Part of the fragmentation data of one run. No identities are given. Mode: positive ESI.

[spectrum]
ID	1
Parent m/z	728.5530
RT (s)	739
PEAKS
243.130 | 51,
442.237 | 51,
494.374 | 59,
518.271 | 56,
560.510 | 66,
600.464 | 66,
613.901 | 54,
661.473 | 100,
683.564 | 85,
687.417 | 100

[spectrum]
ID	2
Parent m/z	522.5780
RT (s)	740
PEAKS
81.079 | 61,
136.083 | 33,
239.111 | 31,
263.092 | 60,
342.967 | 37,
453.195 | 36,
481.337 | 100,
481.350 | 44,
482.344 | 33,
503.011 | 68

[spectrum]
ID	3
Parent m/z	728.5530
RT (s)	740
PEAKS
127.156 | 100,
133.084 | 53,
177.117 | 58,
196.145 | 79,
270.220 | 60,
285.090 | 63,
464.708 | 58,
557.356 | 67,
595.827 | 53,
694.418 | 84

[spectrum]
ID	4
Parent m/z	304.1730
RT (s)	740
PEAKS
107.051 | 66,
113.031 | 45,
123.091 | 50,
146.063 | 50,
158.091 | 100,
163.149 | 45,
173.131 | 70,
202.129 | 68,
223.084 | 50,
262.170 | 59

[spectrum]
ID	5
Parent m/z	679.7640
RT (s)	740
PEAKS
197.166 | 6,
222.147 | 7,
238.906 | 6,
247.966 | 6,
269.867 | 5,
276.080 | 7,
595.302 | 6,
639.335 | 6,
671.457 | 12,
679.763 | 100

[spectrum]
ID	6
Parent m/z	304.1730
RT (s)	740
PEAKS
88.018 | 50,
90.017 | 32,
116.994 | 32,
208.121 | 36,
217.074 | 39,
235.139 | 32,
243.092 | 93,
245.136 | 37,
260.143 | 100,
276.179 | 37

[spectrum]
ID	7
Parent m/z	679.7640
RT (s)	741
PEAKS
199.136 | 7,
201.041 | 9,
224.177 | 7,
282.053 | 12,
387.255 | 19,
424.206 | 12,
451.291 | 23,
626.542 | 10,
629.934 | 20,
679.768 | 100

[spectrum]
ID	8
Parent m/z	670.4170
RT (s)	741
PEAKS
99.121 | 56,
101.059 | 49,
117.093 | 44,
257.246 | 72,
270.891 | 47,
463.043 | 86,
481.231 | 70,
487.173 | 68,
539.141 | 100,
629.036 | 82

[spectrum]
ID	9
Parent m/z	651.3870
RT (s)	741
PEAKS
280.892 | 22,
368.247 | 27,
381.192 | 24,
397.009 | 23,
463.907 | 26,
563.331 | 25,
580.396 | 25,
608.878 | 25,
613.536 | 25,
651.385 | 100

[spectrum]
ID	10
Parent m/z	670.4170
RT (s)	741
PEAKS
227.130 | 39,
257.251 | 70,
271.268 | 33,
315.294 | 44,
357.089 | 68,
372.243 | 58,
492.245 | 50,
563.109 | 36,
613.311 | 62,
670.414 | 100

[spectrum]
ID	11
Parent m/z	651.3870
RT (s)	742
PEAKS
203.117 | 91,
294.870 | 74,
301.130 | 100,
308.220 | 100,
437.197 | 91,
517.240 | 70,
610.915 | 62,
615.417 | 96,
616.412 | 72,
629.416 | 60

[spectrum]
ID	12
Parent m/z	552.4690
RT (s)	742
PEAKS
89.064 | 75,
133.086 | 87,
179.061 | 58,
189.052 | 54,
239.154 | 58,
444.217 | 56,
470.363 | 100,
512.321 | 81,
513.188 | 56,
516.373 | 71

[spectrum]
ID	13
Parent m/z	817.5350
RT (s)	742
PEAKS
555.008 | 7,
658.750 | 4,
664.980 | 9,
705.283 | 5,
723.124 | 5,
746.623 | 4,
760.997 | 7,
775.667 | 7,
802.300 | 4,
817.532 | 100

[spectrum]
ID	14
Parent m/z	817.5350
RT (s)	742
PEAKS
195.108 | 4,
340.923 | 7,
474.834 | 11,
539.104 | 8,
559.296 | 4,
593.248 | 4,
665.234 | 4,
699.187 | 4,
751.295 | 4,
817.538 | 100

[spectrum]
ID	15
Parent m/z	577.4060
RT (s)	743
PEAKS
217.085 | 55,
251.157 | 65,
264.166 | 100,
285.118 | 63,
289.262 | 53,
289.982 | 96,
320.067 | 49,
332.816 | 71,
416.337 | 63,
559.504 | 82

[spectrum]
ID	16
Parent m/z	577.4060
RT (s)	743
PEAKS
147.093 | 25,
250.147 | 48,
265.116 | 100,
265.175 | 49,
295.076 | 29,
356.184 | 52,
361.826 | 26,
473.338 | 37,
515.353 | 30,
559.193 | 30

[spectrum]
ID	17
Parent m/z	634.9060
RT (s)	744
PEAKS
100.113 | 69,
147.077 | 67,
223.077 | 67,
251.190 | 78,
258.837 | 100,
288.167 | 78,
543.017 | 86,
579.331 | 69,
606.360 | 97,
617.439 | 89

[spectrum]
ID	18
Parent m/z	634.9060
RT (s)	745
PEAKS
149.945 | 33,
261.104 | 33,
349.252 | 38,
382.277 | 56,
391.247 | 38,
414.267 | 55,
490.126 | 100,
503.013 | 38,
505.365 | 42,
576.450 | 73

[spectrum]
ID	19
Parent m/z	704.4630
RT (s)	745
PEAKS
175.137 | 39,
233.196 | 100,
267.116 | 43,
339.191 | 49,
398.289 | 36,
453.070 | 38,
488.443 | 39,
513.308 | 71,
622.981 | 39,
635.408 | 39

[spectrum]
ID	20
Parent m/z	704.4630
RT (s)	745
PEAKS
186.115 | 27,
186.121 | 47,
338.194 | 100,
348.979 | 38,
351.214 | 25,
373.186 | 25,
432.849 | 30,
495.332 | 33,
517.334 | 25,
622.463 | 82

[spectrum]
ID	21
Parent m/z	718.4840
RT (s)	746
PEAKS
175.136 | 20,
351.224 | 30,
399.227 | 100,
473.292 | 41,
503.999 | 35,
621.433 | 27,
623.406 | 20,
673.188 | 29,
685.460 | 27,
718.485 | 42

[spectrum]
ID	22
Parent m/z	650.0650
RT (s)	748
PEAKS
164.930 | 46,
237.010 | 43,
275.037 | 52,
302.067 | 52,
308.150 | 43,
335.211 | 100,
452.040 | 52,
531.405 | 61,
556.926 | 76,
572.041 | 100

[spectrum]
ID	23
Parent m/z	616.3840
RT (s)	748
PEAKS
194.120 | 25,
217.095 | 27,
239.848 | 17,
262.107 | 20,
335.243 | 19,
410.946 | 30,
443.233 | 16,
570.448 | 19,
600.644 | 26,
616.381 | 100

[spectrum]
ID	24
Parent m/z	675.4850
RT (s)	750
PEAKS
130.052 | 72,
278.176 | 94,
287.156 | 100,
336.337 | 70,
405.205 | 81,
430.232 | 64,
463.087 | 66,
591.435 | 68,
607.354 | 51,
609.430 | 49

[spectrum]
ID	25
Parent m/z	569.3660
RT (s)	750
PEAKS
57.072 | 70,
89.059 | 91,
121.091 | 81,
133.086 | 62,
186.121 | 70,
327.100 | 70,
336.963 | 85,
423.328 | 91,
485.165 | 64,
497.379 | 100

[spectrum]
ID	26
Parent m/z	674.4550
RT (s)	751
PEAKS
117.094 | 100,
117.103 | 26,
354.344 | 33,
389.263 | 27,
393.065 | 39,
531.181 | 25,
557.595 | 24,
607.308 | 32,
632.924 | 23,
647.385 | 40

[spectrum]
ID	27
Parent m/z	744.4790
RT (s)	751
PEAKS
215.158 | 13,
244.164 | 9,
273.189 | 9,
368.334 | 9,
531.146 | 9,
582.404 | 8,
688.453 | 8,
698.416 | 7,
707.151 | 14,
744.479 | 100

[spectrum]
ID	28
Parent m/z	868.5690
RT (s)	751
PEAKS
112.093 | 28,
140.068 | 11,
221.138 | 11,
273.038 | 11,
397.387 | 19,
428.896 | 12,
741.488 | 12,
811.468 | 11,
825.007 | 13,
868.572 | 100

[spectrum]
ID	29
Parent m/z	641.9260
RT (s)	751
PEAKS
89.065 | 8,
159.124 | 10,
326.031 | 6,
331.188 | 7,
374.309 | 6,
391.157 | 9,
439.278 | 11,
483.370 | 9,
574.357 | 5,
641.930 | 100

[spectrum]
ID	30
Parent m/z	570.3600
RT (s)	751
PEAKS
89.053 | 59,
113.135 | 74,
131.073 | 62,
133.082 | 68,
167.138 | 59,
177.115 | 100,
239.159 | 76,
334.965 | 74,
472.271 | 79,
481.096 | 85

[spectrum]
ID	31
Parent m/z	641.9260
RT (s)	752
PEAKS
170.205 | 74,
283.265 | 100,
283.284 | 89,
291.875 | 62,
340.199 | 62,
363.143 | 60,
397.239 | 56,
452.222 | 65,
570.051 | 67,
625.461 | 60

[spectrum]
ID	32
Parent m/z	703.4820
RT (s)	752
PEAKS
113.063 | 86,
175.131 | 41,
311.269 | 55,
332.084 | 43,
421.347 | 100,
542.910 | 52,
552.973 | 48,
613.269 | 41,
663.299 | 41,
686.369 | 35

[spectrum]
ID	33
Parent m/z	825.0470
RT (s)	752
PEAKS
314.214 | 7,
450.080 | 10,
470.237 | 7,
491.163 | 6,
519.150 | 5,
639.867 | 5,
699.964 | 6,
757.995 | 6,
803.057 | 8,
825.050 | 100

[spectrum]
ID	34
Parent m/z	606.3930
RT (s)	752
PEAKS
115.968 | 7,
117.099 | 7,
227.213 | 5,
241.219 | 5,
281.139 | 18,
309.236 | 7,
380.253 | 7,
489.842 | 7,
565.430 | 7,
606.393 | 100

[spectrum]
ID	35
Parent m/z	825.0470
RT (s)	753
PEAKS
129.099 | 4,
242.149 | 5,
263.147 | 4,
316.961 | 4,
378.298 | 5,
461.282 | 7,
697.462 | 7,
768.479 | 3,
793.688 | 5,
825.044 | 100

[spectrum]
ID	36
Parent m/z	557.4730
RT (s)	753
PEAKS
153.128 | 49,
254.161 | 43,
273.125 | 39,
328.973 | 36,
403.421 | 34,
423.079 | 100,
435.299 | 36,
440.125 | 70,
451.309 | 37,
518.280 | 36

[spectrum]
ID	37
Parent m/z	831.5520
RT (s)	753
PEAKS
281.055 | 21,
282.044 | 7,
282.058 | 11,
355.063 | 25,
355.082 | 42,
503.095 | 8,
573.020 | 9,
748.446 | 19,
787.309 | 13,
831.562 | 100

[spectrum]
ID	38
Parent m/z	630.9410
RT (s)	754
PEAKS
117.092 | 91,
135.083 | 51,
159.122 | 67,
175.136 | 100,
186.074 | 68,
273.155 | 47,
349.255 | 44,
398.450 | 47,
516.369 | 68,
563.386 | 70

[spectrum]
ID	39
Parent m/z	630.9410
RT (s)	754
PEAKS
87.049 | 51,
101.101 | 55,
145.105 | 73,
310.086 | 45,
338.287 | 60,
502.281 | 42,
510.958 | 85,
534.537 | 47,
548.974 | 100,
581.748 | 44

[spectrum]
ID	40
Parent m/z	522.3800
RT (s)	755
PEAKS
231.064 | 39,
254.827 | 34,
295.265 | 51,
311.293 | 43,
311.306 | 69,
437.058 | 38,
459.411 | 36,
479.364 | 36,
512.753 | 34,
522.374 | 100

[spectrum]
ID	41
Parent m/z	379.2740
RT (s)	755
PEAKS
256.265 | 100,
257.266 | 13,
338.344 | 73,
339.346 | 21

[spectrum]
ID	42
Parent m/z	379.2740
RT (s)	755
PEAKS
256.264 | 100,
257.270 | 17,
338.343 | 87,
339.347 | 16

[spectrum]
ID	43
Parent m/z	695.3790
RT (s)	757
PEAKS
157.086 | 14,
311.289 | 10,
339.116 | 12,
409.186 | 15,
440.256 | 10,
483.380 | 14,
611.986 | 20,
614.396 | 10,
678.287 | 11,
695.386 | 100

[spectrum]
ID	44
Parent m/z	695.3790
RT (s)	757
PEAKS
191.146 | 11,
233.084 | 7,
290.949 | 7,
305.165 | 7,
311.294 | 28,
363.134 | 7,
395.267 | 9,
555.330 | 7,
663.466 | 35,
695.376 | 100

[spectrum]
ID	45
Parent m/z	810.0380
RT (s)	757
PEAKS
99.076 | 15,
359.152 | 19,
461.181 | 14,
522.430 | 17,
536.119 | 20,
551.838 | 19,
611.948 | 18,
633.049 | 14,
778.545 | 22,
810.041 | 100

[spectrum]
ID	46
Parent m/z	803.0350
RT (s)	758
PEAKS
371.738 | 6,
409.194 | 5,
421.806 | 6,
429.862 | 5,
512.300 | 6,
534.343 | 6,
597.377 | 10,
612.951 | 5,
736.493 | 9,
803.043 | 100

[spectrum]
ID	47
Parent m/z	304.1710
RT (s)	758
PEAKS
95.088 | 100,
158.094 | 54,
192.077 | 50,
193.073 | 94,
212.250 | 56,
221.119 | 85,
233.184 | 75,
262.185 | 77,
275.162 | 71,
287.121 | 75

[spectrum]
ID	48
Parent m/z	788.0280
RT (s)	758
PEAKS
175.138 | 5,
355.082 | 5,
368.253 | 10,
370.371 | 5,
445.302 | 4,
572.526 | 5,
613.345 | 4,
635.331 | 5,
640.409 | 4,
788.025 | 100

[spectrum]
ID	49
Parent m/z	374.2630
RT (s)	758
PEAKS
73.046 | 14,
75.049 | 13,
123.116 | 12,
251.028 | 15,
266.990 | 28,
268.001 | 73,
268.016 | 14,
268.999 | 100,
357.059 | 13,
357.073 | 25

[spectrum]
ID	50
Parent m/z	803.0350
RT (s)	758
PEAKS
261.134 | 4,
335.729 | 4,
400.207 | 4,
450.338 | 5,
466.374 | 5,
510.275 | 5,
633.151 | 6,
635.139 | 4,
770.415 | 3,
803.036 | 100

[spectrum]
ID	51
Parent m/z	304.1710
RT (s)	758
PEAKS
91.034 | 34,
124.090 | 33,
125.067 | 64,
186.093 | 100,
221.877 | 36,
245.024 | 30,
254.946 | 33,
265.011 | 30,
287.166 | 30,
290.109 | 33

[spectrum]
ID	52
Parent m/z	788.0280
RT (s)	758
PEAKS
157.134 | 7,
173.125 | 6,
186.127 | 9,
215.164 | 4,
346.184 | 10,
463.299 | 4,
541.909 | 4,
589.402 | 4,
639.948 | 5,
788.025 | 100

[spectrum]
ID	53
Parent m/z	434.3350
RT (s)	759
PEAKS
175.038 | 49,
237.078 | 77,
239.071 | 62,
247.056 | 67,
261.029 | 49,
266.258 | 62,
359.279 | 100,
367.082 | 62,
375.056 | 64,
434.337 | 51

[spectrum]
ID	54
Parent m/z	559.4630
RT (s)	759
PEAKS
216.841 | 19,
217.054 | 7,
222.149 | 100,
222.161 | 19,
223.150 | 10,
299.001 | 9,
395.305 | 7,
443.324 | 6,
511.339 | 6,
519.263 | 19

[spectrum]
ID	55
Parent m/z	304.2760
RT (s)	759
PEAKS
80.062 | 31,
81.071 | 100,
93.072 | 60,
95.091 | 58,
119.077 | 82,
122.108 | 38,
216.143 | 33,
218.100 | 26,
260.146 | 28,
287.256 | 25

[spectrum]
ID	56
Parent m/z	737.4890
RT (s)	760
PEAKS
317.187 | 4,
387.824 | 23,
511.249 | 3,
523.369 | 4,
548.988 | 3,
551.508 | 5,
669.282 | 4,
710.384 | 4,
718.447 | 4,
737.494 | 100

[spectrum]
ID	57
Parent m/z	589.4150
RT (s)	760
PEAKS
331.158 | 56,
389.250 | 100,
426.363 | 80,
446.279 | 98,
448.301 | 60,
488.405 | 100,
528.403 | 53,
533.391 | 80,
544.516 | 53,
553.385 | 60

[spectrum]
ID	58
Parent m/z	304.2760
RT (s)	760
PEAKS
81.076 | 67,
93.073 | 49,
95.088 | 45,
96.086 | 56,
107.085 | 98,
121.098 | 100,
123.114 | 53,
136.120 | 72,
137.138 | 78,
260.143 | 67

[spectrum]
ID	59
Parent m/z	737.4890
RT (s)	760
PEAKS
241.210 | 35,
261.003 | 35,
281.831 | 40,
313.050 | 35,
327.191 | 38,
328.190 | 100,
381.222 | 46,
390.331 | 37,
439.343 | 38,
520.378 | 35

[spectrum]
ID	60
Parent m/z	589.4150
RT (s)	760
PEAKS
131.073 | 38,
178.110 | 36,
207.110 | 32,
227.867 | 30,
239.913 | 73,
407.326 | 35,
413.295 | 100,
549.326 | 47,
549.365 | 39,
572.354 | 36

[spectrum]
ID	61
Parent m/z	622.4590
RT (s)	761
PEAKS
305.137 | 93,
392.830 | 47,
447.300 | 53,
462.332 | 79,
473.379 | 47,
478.223 | 100,
495.823 | 42,
514.959 | 42,
575.199 | 47,
605.408 | 77

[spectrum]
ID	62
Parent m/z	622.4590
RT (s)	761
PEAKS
222.115 | 47,
238.181 | 39,
283.274 | 55,
305.899 | 100,
310.147 | 100,
385.102 | 39,
442.112 | 45,
541.928 | 61,
563.396 | 51,
605.508 | 45

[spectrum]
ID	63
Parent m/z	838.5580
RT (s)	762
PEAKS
133.085 | 6,
139.069 | 6,
141.164 | 6,
232.127 | 9,
295.158 | 7,
367.187 | 6,
677.096 | 6,
796.521 | 10,
821.502 | 6,
838.567 | 100

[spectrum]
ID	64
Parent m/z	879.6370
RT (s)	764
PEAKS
113.060 | 9,
173.131 | 12,
401.253 | 8,
516.851 | 8,
640.632 | 7,
653.367 | 13,
695.689 | 8,
862.513 | 7,
874.144 | 10,
879.644 | 100

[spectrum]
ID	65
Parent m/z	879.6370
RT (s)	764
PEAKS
200.119 | 10,
243.152 | 11,
421.698 | 10,
562.568 | 13,
577.662 | 9,
621.996 | 10,
647.439 | 10,
657.913 | 10,
793.541 | 11,
879.649 | 100

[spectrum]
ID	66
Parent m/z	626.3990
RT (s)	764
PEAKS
130.034 | 7,
155.071 | 7,
204.140 | 7,
269.152 | 8,
371.134 | 12,
501.900 | 9,
581.650 | 8,
591.434 | 7,
603.391 | 13,
626.407 | 100

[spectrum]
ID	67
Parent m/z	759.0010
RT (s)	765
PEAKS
101.061 | 5,
215.116 | 9,
261.189 | 5,
275.860 | 5,
418.089 | 5,
434.315 | 6,
589.414 | 5,
599.838 | 5,
716.744 | 5,
759.010 | 100

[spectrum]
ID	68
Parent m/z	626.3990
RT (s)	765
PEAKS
115.074 | 9,
171.083 | 4,
215.175 | 6,
256.272 | 6,
431.810 | 5,
547.343 | 5,
564.218 | 4,
566.530 | 5,
603.428 | 7,
626.405 | 100

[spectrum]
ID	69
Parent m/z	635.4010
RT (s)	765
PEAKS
191.113 | 35,
226.970 | 30,
312.145 | 35,
348.967 | 30,
370.246 | 33,
463.025 | 100,
552.292 | 42,
594.967 | 44,
608.419 | 32,
635.394 | 54

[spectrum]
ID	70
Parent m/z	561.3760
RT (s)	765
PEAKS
430.238 | 56,
467.292 | 42,
499.429 | 42,
512.353 | 44,
515.568 | 42,
519.830 | 100,
521.272 | 84,
539.012 | 39,
544.400 | 37,
544.489 | 77

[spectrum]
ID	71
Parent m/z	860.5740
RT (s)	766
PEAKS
360.255 | 7,
373.206 | 7,
484.306 | 15,
488.775 | 6,
584.444 | 10,
618.317 | 5,
687.649 | 6,
730.477 | 6,
746.997 | 6,
860.571 | 100

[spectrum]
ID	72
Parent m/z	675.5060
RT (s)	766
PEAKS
235.125 | 9,
247.171 | 9,
304.318 | 9,
408.105 | 8,
432.160 | 6,
446.870 | 8,
462.991 | 6,
472.118 | 9,
575.730 | 12,
675.515 | 100

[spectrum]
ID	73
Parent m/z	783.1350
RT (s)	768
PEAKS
173.118 | 20,
363.181 | 20,
393.302 | 58,
394.316 | 100,
414.268 | 18,
487.320 | 22,
512.764 | 48,
617.902 | 23,
648.424 | 32,
698.362 | 32

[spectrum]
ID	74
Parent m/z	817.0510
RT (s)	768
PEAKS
117.962 | 8,
273.049 | 14,
413.270 | 5,
417.038 | 9,
665.452 | 5,
686.935 | 5,
715.539 | 13,
782.560 | 5,
808.537 | 5,
817.040 | 100

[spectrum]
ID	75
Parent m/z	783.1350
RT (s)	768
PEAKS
173.123 | 63,
263.187 | 76,
321.275 | 82,
376.363 | 55,
393.308 | 100,
395.843 | 58,
535.995 | 58,
680.501 | 68,
742.305 | 55,
750.482 | 66

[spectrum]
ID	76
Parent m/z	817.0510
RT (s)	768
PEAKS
398.179 | 5,
478.731 | 5,
573.900 | 6,
687.954 | 16,
692.959 | 7,
698.535 | 6,
773.877 | 6,
774.581 | 6,
783.533 | 12,
817.048 | 100

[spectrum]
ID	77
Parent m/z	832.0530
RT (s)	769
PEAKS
221.081 | 8,
267.011 | 6,
273.111 | 12,
281.053 | 7,
355.078 | 15,
664.430 | 9,
686.443 | 10,
687.458 | 7,
815.214 | 5,
832.063 | 100

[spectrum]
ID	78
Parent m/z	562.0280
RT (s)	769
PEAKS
203.075 | 10,
259.242 | 10,
303.134 | 11,
325.225 | 8,
336.084 | 17,
376.984 | 8,
439.805 | 25,
475.170 | 9,
503.951 | 8,
562.036 | 100

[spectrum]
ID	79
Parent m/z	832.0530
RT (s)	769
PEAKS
112.097 | 9,
221.086 | 12,
281.052 | 13,
281.064 | 8,
341.030 | 12,
355.071 | 32,
355.086 | 26,
415.028 | 14,
503.109 | 8,
832.057 | 100

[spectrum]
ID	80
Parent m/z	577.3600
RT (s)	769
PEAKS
102.973 | 22,
109.104 | 23,
214.974 | 23,
239.135 | 27,
368.302 | 23,
443.260 | 30,
468.783 | 48,
543.458 | 46,
560.351 | 100,
577.356 | 41

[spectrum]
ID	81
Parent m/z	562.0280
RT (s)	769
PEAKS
117.090 | 27,
131.088 | 24,
233.161 | 51,
237.892 | 31,
271.175 | 26,
281.322 | 100,
431.272 | 27,
439.796 | 24,
463.351 | 28,
554.672 | 39

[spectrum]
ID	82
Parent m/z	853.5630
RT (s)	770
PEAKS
123.090 | 6,
664.933 | 7,
732.877 | 17,
744.032 | 9,
757.045 | 5,
795.425 | 6,
795.951 | 7,
822.506 | 5,
844.490 | 5,
853.560 | 100

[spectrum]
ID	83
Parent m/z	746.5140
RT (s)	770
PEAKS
401.152 | 5,
501.350 | 5,
542.117 | 6,
619.462 | 6,
631.372 | 12,
647.952 | 5,
657.767 | 7,
700.449 | 5,
712.530 | 5,
746.519 | 100

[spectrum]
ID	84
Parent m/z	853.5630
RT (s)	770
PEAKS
445.659 | 9,
576.430 | 7,
642.434 | 12,
656.774 | 11,
677.450 | 5,
703.007 | 10,
794.634 | 7,
807.214 | 6,
837.552 | 11,
853.566 | 100

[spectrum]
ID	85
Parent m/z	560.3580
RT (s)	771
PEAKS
241.916 | 56,
274.913 | 64,
303.234 | 53,
357.916 | 78,
388.316 | 53,
400.267 | 100,
459.250 | 81,
501.421 | 53,
519.249 | 100,
519.271 | 67

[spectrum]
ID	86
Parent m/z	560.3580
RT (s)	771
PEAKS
103.081 | 87,
345.946 | 71,
378.235 | 69,
421.171 | 80,
448.352 | 84,
473.833 | 100,
477.302 | 60,
519.270 | 64,
519.366 | 56,
560.352 | 56

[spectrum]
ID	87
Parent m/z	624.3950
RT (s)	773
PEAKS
91.054 | 37,
199.094 | 28,
420.962 | 34,
423.222 | 29,
461.727 | 59,
475.338 | 29,
503.331 | 31,
551.331 | 28,
589.472 | 36,
624.389 | 100

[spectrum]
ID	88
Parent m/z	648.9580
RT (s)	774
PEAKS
116.076 | 30,
175.133 | 28,
221.891 | 28,
233.187 | 100,
248.141 | 31,
335.148 | 28,
524.841 | 61,
554.384 | 35,
562.340 | 32,
609.454 | 85

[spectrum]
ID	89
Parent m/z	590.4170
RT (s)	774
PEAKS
250.139 | 71,
250.148 | 100,
335.223 | 71,
399.216 | 62,
430.250 | 54,
503.323 | 62,
533.350 | 90,
533.380 | 67,
537.717 | 60,
572.547 | 67

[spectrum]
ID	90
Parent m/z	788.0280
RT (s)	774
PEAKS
342.221 | 3,
347.257 | 4,
411.211 | 4,
425.316 | 4,
478.432 | 3,
670.907 | 4,
727.426 | 3,
743.422 | 3,
757.770 | 3,
788.036 | 100

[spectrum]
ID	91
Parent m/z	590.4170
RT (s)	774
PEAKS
250.145 | 100,
306.167 | 22,
349.198 | 18,
437.227 | 20,
489.358 | 23,
492.218 | 18,
530.447 | 18,
532.350 | 33,
532.840 | 17,
579.653 | 23

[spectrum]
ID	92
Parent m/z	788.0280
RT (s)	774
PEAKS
176.134 | 2,
348.262 | 3,
432.370 | 3,
448.302 | 2,
572.852 | 4,
579.430 | 2,
684.284 | 2,
684.454 | 2,
705.967 | 2,
788.034 | 100

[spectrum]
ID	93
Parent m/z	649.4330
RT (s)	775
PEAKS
117.094 | 55,
220.081 | 54,
393.402 | 88,
400.331 | 40,
424.245 | 33,
560.460 | 30,
564.094 | 100,
584.197 | 39,
602.468 | 36,
630.769 | 31

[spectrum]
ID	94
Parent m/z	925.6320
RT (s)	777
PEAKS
163.148 | 3,
213.192 | 9,
359.099 | 3,
475.182 | 3,
649.174 | 3,
674.055 | 3,
737.435 | 5,
811.714 | 4,
839.034 | 4,
925.628 | 100

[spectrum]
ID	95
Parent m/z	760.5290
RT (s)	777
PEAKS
322.921 | 5,
366.986 | 4,
371.234 | 4,
529.344 | 6,
668.383 | 4,
678.945 | 4,
688.006 | 4,
720.014 | 7,
735.332 | 5,
760.520 | 100

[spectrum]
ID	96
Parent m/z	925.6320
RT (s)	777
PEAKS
231.123 | 3,
451.727 | 3,
454.126 | 2,
549.907 | 4,
661.407 | 3,
737.911 | 5,
759.461 | 5,
808.199 | 2,
896.999 | 3,
925.618 | 100

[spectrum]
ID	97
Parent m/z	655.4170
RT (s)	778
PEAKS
175.151 | 5,
215.140 | 8,
333.378 | 6,
473.008 | 8,
489.577 | 8,
559.237 | 7,
602.471 | 5,
619.457 | 6,
625.049 | 7,
655.427 | 100

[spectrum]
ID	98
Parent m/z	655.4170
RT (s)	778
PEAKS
117.088 | 68,
268.188 | 68,
301.182 | 84,
325.140 | 68,
501.025 | 100,
531.480 | 84,
555.951 | 87,
581.026 | 74,
609.400 | 77,
624.398 | 81

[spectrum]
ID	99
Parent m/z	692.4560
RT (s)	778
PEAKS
157.102 | 36,
280.270 | 62,
283.150 | 34,
521.261 | 34,
603.216 | 36,
617.486 | 38,
626.217 | 100,
651.370 | 47,
652.348 | 38,
692.460 | 48

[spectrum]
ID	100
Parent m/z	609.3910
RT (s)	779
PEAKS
117.078 | 85,
262.150 | 70,
283.277 | 70,
360.179 | 64,
411.264 | 76,
417.264 | 73,
424.222 | 58,
508.386 | 100,
534.566 | 67,
564.401 | 64

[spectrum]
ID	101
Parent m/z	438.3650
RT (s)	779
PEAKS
100.075 | 15,
111.042 | 19,
128.072 | 94,
182.152 | 15,
182.160 | 18,
210.141 | 29,
210.151 | 100,
211.157 | 19,
233.097 | 10,
420.339 | 10

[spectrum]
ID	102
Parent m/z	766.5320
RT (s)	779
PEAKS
177.127 | 5,
415.321 | 4,
497.324 | 3,
552.412 | 3,
608.449 | 4,
614.374 | 3,
688.783 | 3,
701.422 | 3,
748.494 | 5,
766.540 | 100

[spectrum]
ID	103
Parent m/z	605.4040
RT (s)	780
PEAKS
159.064 | 11,
225.161 | 13,
241.974 | 15,
327.155 | 11,
327.331 | 14,
350.300 | 11,
355.330 | 13,
375.268 | 12,
546.503 | 12,
605.407 | 100

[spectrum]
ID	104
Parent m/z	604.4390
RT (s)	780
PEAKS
223.087 | 51,
262.137 | 56,
264.158 | 51,
265.140 | 74,
399.372 | 65,
437.219 | 100,
453.239 | 58,
493.246 | 79,
525.387 | 58,
557.364 | 79

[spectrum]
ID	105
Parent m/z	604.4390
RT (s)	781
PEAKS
264.165 | 53,
266.160 | 78,
301.145 | 69,
363.190 | 56,
366.249 | 58,
405.264 | 100,
437.219 | 61,
542.340 | 58,
564.151 | 53,
587.427 | 61

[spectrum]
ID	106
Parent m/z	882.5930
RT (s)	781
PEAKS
416.304 | 34,
431.308 | 80,
524.351 | 36,
605.801 | 37,
779.581 | 61,
791.531 | 100,
793.485 | 55,
842.967 | 66,
864.591 | 34,
865.483 | 89

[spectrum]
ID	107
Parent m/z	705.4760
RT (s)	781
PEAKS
187.084 | 61,
217.161 | 28,
223.888 | 31,
335.883 | 19,
429.235 | 49,
456.027 | 25,
498.834 | 19,
531.076 | 22,
607.388 | 28,
705.471 | 100

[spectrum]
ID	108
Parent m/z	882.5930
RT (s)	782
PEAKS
371.104 | 4,
561.839 | 3,
628.229 | 6,
772.878 | 3,
797.613 | 3,
805.161 | 4,
832.047 | 4,
837.601 | 3,
838.084 | 13,
882.590 | 100

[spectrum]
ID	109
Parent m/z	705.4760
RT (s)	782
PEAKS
253.061 | 61,
358.074 | 67,
362.306 | 86,
374.111 | 100,
378.232 | 69,
385.376 | 100,
439.270 | 86,
534.380 | 64,
649.033 | 64,
662.254 | 75

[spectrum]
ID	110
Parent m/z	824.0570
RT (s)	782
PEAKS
95.081 | 3,
538.960 | 4,
551.495 | 4,
593.314 | 4,
613.565 | 4,
663.296 | 4,
744.235 | 4,
790.501 | 4,
796.058 | 4,
824.060 | 100

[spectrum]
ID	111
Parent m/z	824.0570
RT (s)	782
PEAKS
205.141 | 2,
323.037 | 2,
508.354 | 4,
526.069 | 5,
574.336 | 2,
588.705 | 3,
604.610 | 4,
615.447 | 10,
632.355 | 5,
824.059 | 100

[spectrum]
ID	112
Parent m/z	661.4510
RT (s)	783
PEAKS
85.099 | 48,
157.124 | 33,
177.095 | 32,
191.884 | 40,
318.226 | 100,
508.358 | 35,
527.808 | 38,
599.379 | 38,
604.445 | 40,
621.045 | 52

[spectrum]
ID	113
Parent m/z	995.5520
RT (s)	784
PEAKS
671.523 | 80,
713.998 | 87,
771.471 | 100,
821.052 | 67,
841.546 | 77,
962.613 | 67,
977.140 | 77,
978.462 | 83

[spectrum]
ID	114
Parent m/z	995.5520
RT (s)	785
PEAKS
234.157 | 100,
425.209 | 49,
469.138 | 40,
479.261 | 60,
804.405 | 49,
884.575 | 42

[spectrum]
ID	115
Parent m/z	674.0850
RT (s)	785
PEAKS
96.090 | 36,
192.941 | 57,
227.209 | 45,
228.227 | 81,
273.174 | 100,
277.147 | 40,
307.130 | 85,
461.285 | 40,
633.432 | 60,
634.308 | 57

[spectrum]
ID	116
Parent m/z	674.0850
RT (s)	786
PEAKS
89.061 | 47,
122.927 | 47,
164.028 | 43,
174.038 | 100,
297.128 | 57,
361.751 | 73,
497.359 | 59,
524.158 | 78,
561.385 | 59,
657.490 | 82

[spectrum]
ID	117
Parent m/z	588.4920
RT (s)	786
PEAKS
250.178 | 100,
251.186 | 79,
253.225 | 60,
264.264 | 33,
282.275 | 88,
305.323 | 27,
542.393 | 28,
547.447 | 51,
570.500 | 48,
570.550 | 36

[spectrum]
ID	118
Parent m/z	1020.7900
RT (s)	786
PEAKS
159.138 | 29,
173.144 | 57,
173.157 | 43,
231.196 | 100,
290.240 | 32,
460.284 | 54,
722.455 | 28,
774.493 | 58,
867.964 | 33,
895.717 | 30

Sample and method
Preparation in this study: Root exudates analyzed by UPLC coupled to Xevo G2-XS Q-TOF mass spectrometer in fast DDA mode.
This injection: run type: pooled QC
Project: CoverCrop RootExudates LCMS/MS DDA
MassIVE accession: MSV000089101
